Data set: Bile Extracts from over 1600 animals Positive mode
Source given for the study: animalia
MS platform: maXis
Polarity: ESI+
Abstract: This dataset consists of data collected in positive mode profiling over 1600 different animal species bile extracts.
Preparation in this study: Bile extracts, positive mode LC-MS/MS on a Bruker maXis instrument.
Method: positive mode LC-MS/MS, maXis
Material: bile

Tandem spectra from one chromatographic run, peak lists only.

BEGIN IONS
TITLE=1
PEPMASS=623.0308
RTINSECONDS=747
623.035 90
559.011 8
558.020 33
541.003 11
540.006 100
478.990 9
477.989 42
475.992 23
457.981 8
455.985 21
415.973 16
413.980 15
395.969 6
393.969 24
373.968 7
351.963 11
331.953 17
329.961 8
311.949 5
290.929 5
289.943 8
247.929 5
END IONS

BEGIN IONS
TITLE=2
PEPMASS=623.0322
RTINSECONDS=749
623.033 89
558.020 33
541.000 15
540.005 100
496.011 4
478.985 4
477.988 38
475.988 22
457.978 5
455.985 19
415.973 9
413.980 16
393.969 18
353.961 6
351.957 9
331.953 12
290.928 5
289.940 7
287.952 5
270.979 4
269.940 5
204.975 5
END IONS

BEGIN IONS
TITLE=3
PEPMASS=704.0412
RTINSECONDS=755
645.021 11
644.983 11
644.946 12
644.009 100
643.884 9
622.018 6
602.035 6
485.300 6
430.750 5
422.752 7
185.074 5
184.074 31
184.045 5
END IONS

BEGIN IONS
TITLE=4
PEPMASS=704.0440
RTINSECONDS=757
646.046 6
645.989 5
645.038 14
644.982 14
644.010 100
602.016 9
462.391 5
184.069 20
END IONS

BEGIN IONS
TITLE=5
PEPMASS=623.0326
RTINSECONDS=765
623.032 90
559.022 5
558.017 35
541.008 10
540.007 100
478.989 6
477.988 40
475.992 23
457.982 6
455.985 23
415.973 17
413.977 14
393.970 28
353.948 4
351.959 9
333.951 5
331.953 13
311.949 5
291.938 6
290.925 6
289.943 7
269.935 5
END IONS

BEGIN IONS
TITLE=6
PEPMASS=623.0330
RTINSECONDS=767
623.032 98
559.018 6
558.018 30
541.012 13
540.007 100
477.990 40
475.994 25
457.987 8
455.986 17
415.973 14
413.978 15
395.968 6
393.968 25
373.965 5
353.961 6
351.963 10
333.949 5
331.950 13
291.935 5
290.926 7
289.941 7
287.948 5
END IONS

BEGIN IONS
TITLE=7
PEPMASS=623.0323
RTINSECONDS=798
623.032 100
559.019 4
558.015 31
541.006 12
540.005 95
539.905 5
478.992 6
477.989 47
475.994 24
457.982 6
455.987 21
415.970 12
413.977 15
393.968 22
353.950 4
351.960 10
331.954 11
329.957 4
291.938 6
290.927 6
289.940 7
287.943 4
END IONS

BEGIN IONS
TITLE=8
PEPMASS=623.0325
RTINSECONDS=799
623.030 83
559.019 4
558.021 31
541.009 10
540.008 100
478.978 5
477.990 38
475.991 25
457.983 5
455.987 17
415.972 14
413.977 15
395.966 5
393.971 24
353.956 5
351.959 9
333.945 5
331.953 12
291.939 4
289.942 8
287.947 5
269.938 5
END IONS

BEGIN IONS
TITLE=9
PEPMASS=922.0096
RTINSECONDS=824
922.016 100
790.022 3
677.960 3
596.887 3
END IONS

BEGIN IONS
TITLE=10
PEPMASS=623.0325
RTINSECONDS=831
623.032 91
558.016 35
541.010 12
540.007 100
478.984 6
477.990 40
475.993 22
457.983 6
455.989 19
415.972 16
413.977 16
395.966 5
393.971 24
373.969 5
353.955 5
351.960 11
331.952 11
329.956 5
291.938 5
290.929 5
289.941 8
287.946 5
END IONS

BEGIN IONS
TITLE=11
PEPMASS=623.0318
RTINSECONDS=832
623.032 90
558.017 31
541.008 13
540.007 100
478.984 5
477.990 35
475.994 25
457.989 7
455.986 19
415.973 12
413.976 18
395.969 6
393.969 23
373.963 6
353.957 6
351.958 10
333.952 5
331.954 12
311.946 5
289.941 10
269.938 5
245.937 5
END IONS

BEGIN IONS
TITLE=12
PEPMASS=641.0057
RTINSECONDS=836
603.026 22
602.032 100
602.004 79
451.854 24
318.976 21
END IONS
